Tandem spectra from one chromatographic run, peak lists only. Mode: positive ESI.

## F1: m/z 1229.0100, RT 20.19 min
strong (>30%): 247.9326 321.9303 330.9058 404.9028 516.9155 536.9212
medium (5-30%): 153.9856 166.0263 173.9912 175.9874 250.9113 265.9406 266.0016 276.7373 319.9329 332.9032 339.9392 341.9363 342.9218 402.9124 424.9140 433.9495 453.9545 514.9290 625.4315 628.9348 648.9417 740.9768 760.9881 1199.4810
weak (<5%): 332.0300 430.3118 565.9743 895.8043 986.1644 1093.5078

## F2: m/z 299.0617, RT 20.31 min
strong (>30%): 58.9699 88.9563 95.0858 96.1348 107.0861 118.8555 123.1172 129.0550 145.1023 197.1339 209.8732 211.1481 211.9590 225.1283 239.1078 239.1446 271.1129 271.2072 281.1925 284.1191

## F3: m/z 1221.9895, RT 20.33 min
strong (>30%): 247.9327 250.9123 391.9323
medium (5-30%): 95.0101 143.0112 245.9369 246.9211 248.9156 259.9331 265.9435 266.9272 283.9101 369.9305 371.9270 389.9375 392.9152 533.9360 553.9603 715.9904 878.0261
weak (<5%): 185.9498 212.9152 225.9852 243.9415 249.9288 268.9220 270.9196 272.9152 277.9239 321.9330 410.9317 412.9290 551.9637 554.9486 695.9798 1040.0659

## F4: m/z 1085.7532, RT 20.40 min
strong (>30%): 1085.6171 1085.8575

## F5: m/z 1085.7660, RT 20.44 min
strong (>30%): 193.0435

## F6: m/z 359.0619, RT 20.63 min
strong (>30%): 268.9789 286.9894 359.0622
medium (5-30%): 269.9786 272.9736 283.0309 285.0102 287.9898 288.9686 303.0206 305.0002 345.0103
weak (<5%): 91.0502 91.0559 91.0606 95.0509 105.0718 254.9633 266.9999 270.9577 284.0315 286.0106 289.9687 290.9478 290.9839 292.9280 303.1952 305.0290 306.0005 323.0103 343.0309

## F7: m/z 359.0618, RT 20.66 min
strong (>30%): 268.9785 286.9891 359.0612
medium (5-30%): 283.0306 285.0099 288.9684 303.0204 304.9998 345.0097
weak (<5%): 91.0505 91.0563 105.0718 116.0551 253.9559 254.9636 266.9995 270.9574 272.9734 290.9478 290.9832 292.9264 305.0291 323.0110 343.0302

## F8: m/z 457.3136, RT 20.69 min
strong (>30%): 457.3108
weak (<5%): 117.0546 121.1014 135.1172 156.1388 163.1120 206.1613 220.1786

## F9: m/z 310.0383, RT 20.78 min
strong (>30%): 305.0329
medium (5-30%): 229.0016 247.0122
weak (<5%): 91.0540 287.0216 307.0110

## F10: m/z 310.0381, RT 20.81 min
strong (>30%): 305.0330
medium (5-30%): 229.0016 247.0125 287.0215
weak (<5%): 197.8340 282.0765

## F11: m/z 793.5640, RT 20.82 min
strong (>30%): 793.6066
medium (5-30%): 793.3811 793.4601 793.7471

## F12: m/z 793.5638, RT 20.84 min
strong (>30%): 793.6068
medium (5-30%): 793.3826 793.4611 793.7467

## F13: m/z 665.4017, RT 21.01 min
strong (>30%): 243.0839 423.3258 665.4037
medium (5-30%): 139.0365 167.0315 211.0578 244.0877 424.3292 445.3069 591.3651
weak (<5%): 106.0456 168.0359 184.0739 197.0426 210.0510 212.0618 241.0694 446.3104 544.3901 559.3373 560.3407 592.3690

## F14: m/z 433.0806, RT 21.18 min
strong (>30%): 91.0572 169.0680 285.0098 303.0204 345.0098
medium (5-30%): 73.0467 93.0365 114.0733 268.9784 286.9890 305.0001 433.0804
weak (<5%): 81.0004 81.0699 95.0160 95.0853 109.0679 116.0525 155.0704 167.0889 266.9991 339.0370 357.0514 359.0299 361.0411 417.0552

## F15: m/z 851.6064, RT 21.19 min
strong (>30%): 78.9822 93.8773 119.8804 150.1217 243.2329 377.0271 401.4903 554.7125 576.8281 592.9042 682.7573 728.0268 756.1296

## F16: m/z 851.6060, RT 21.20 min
strong (>30%): 61.0115 90.9844 138.1770 143.8538 174.0776 193.0862 361.4271 520.9008 589.5564 671.5173

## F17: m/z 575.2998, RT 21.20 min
strong (>30%): 519.3256 520.3138
medium (5-30%): 233.1538 247.1331 431.1486 487.2119 488.2156 505.2373 519.2487 520.2524 547.3223 560.2957 561.3011
weak (<5%): 234.1573 248.1364 301.1809 315.1610 375.1593 403.1539 404.1633 413.1444 417.1721 431.2212 432.1515 432.2322 449.1682 455.3374 459.2162 462.2126 469.2000 491.2426 501.2975 506.2386 521.3317 548.3246 562.3065

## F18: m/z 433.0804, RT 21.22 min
strong (>30%): 91.0572 169.0680 285.0098 303.0203 345.0096
medium (5-30%): 73.0466 93.0364 114.0732 268.9781 286.9893 304.9997 323.1380
weak (<5%): 79.0207 95.0855 96.9950 109.0682 109.1013 135.1163 143.0852 163.1112 167.0887 267.0011 283.2633 339.0438 361.0476 377.1753

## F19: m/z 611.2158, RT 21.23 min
strong (>30%): 262.2531
medium (5-30%): 115.0867 470.4477 531.4053
weak (<5%): 85.9706 97.0644 99.0876 140.8613 161.1733 180.0224 182.8404 197.1341 250.2163 261.1330 464.5546 519.1649

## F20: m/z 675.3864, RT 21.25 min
strong (>30%): 529.3284 530.3318 572.3106 573.3320 587.3343 588.3565 589.3491 590.3530
medium (5-30%): 473.2660 474.2691 529.2635 530.2667 531.3334 557.3247 558.3259 573.2413 574.3198 587.2155 587.2621 588.2636 589.2743 590.2782 591.3597 615.3870 616.3716 633.3621 634.3669
weak (<5%): 236.1492 469.3195 542.2077 542.3090 570.3038

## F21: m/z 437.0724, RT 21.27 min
strong (>30%): 268.9787 286.9894 304.9999 361.0414
medium (5-30%): 272.9736 285.0102 288.9684 303.0205 345.0102 379.0521
weak (<5%): 91.0558 153.0715 253.9555 267.0003 270.9582 290.9477 290.9846 323.0122 343.0305 363.0186 381.0320 423.0229

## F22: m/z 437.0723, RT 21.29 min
strong (>30%): 268.9786 286.9892 304.9997 361.0413
medium (5-30%): 272.9735 285.0099 288.9684 303.0205 345.0099 379.0517
weak (<5%): 91.0558 153.0700 235.9833 237.9813 253.9534 266.9969 269.9792 270.9586 287.9886 288.9065 290.9476 290.9839 306.0019 310.0056 316.8993 323.0092 343.0275 362.0417 363.0197 423.0195

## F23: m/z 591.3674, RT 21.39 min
strong (>30%): 233.1538
medium (5-30%): 393.2062 504.3241
weak (<5%): 57.0694 237.0920 263.0706 281.0820 293.1554 337.1441 449.2746 549.3353

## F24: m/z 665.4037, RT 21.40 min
strong (>30%): 249.1849
medium (5-30%): 110.8464 115.0872 130.0866 167.0320 184.0729 271.1689 366.3049 385.1995 417.2324
weak (<5%): 132.1183 182.0727 185.0778 552.5720

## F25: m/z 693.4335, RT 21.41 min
strong (>30%): 152.0445 195.0628 271.1154 423.3255 424.3292 575.3707 576.3734
medium (5-30%): 153.0524 167.0668 197.0412 239.0893 272.1186 423.2772 445.3072 446.3203 575.2571 575.2993 576.3020 619.3867 620.3884
weak (<5%): 77.0469 138.8505 139.0359 166.8376 196.0654 225.0732 238.1928 370.4297 395.2217 463.3238 517.3397 532.2925 545.5406 559.3491 585.3260 602.1709

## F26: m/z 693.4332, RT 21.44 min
strong (>30%): 195.0629 423.3258 424.3296 445.3075 575.3908 619.3873
medium (5-30%): 139.0366 165.0164 196.0344 197.0418 211.0581 239.0894 271.1151 326.1880 446.3123 576.3928 619.2822 620.3905
weak (<5%): 77.0476 196.0668 225.0734 229.0685 272.1207 463.3288 575.2982 587.3913 620.2877

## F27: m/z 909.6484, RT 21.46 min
strong (>30%): 206.4770

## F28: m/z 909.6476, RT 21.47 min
strong (>30%): 68.0751 70.8949 98.8813 101.0071 122.9035 130.9403 281.8790 383.0717 388.4532 401.4367 503.8141 604.1190 666.2982 808.4072 858.5472

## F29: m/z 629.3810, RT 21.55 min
strong (>30%): 555.3250 556.3115 587.3535 588.3579
medium (5-30%): 543.3474 544.3495 555.2379 556.2429 557.3337 573.3378 587.2612 588.2645 589.3578

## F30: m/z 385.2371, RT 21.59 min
strong (>30%): 385.2379
weak (<5%): 110.8550 111.1093 141.9193 153.9681 158.0386 233.1544 329.1773

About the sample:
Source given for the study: environmental samples
Acquired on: Q Exactive
Preparation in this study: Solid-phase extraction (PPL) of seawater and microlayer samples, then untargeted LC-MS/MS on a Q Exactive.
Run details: setting: seaspray mesocosm; extract: solid-phase extraction (PPL); material: total organic matter
Dataset: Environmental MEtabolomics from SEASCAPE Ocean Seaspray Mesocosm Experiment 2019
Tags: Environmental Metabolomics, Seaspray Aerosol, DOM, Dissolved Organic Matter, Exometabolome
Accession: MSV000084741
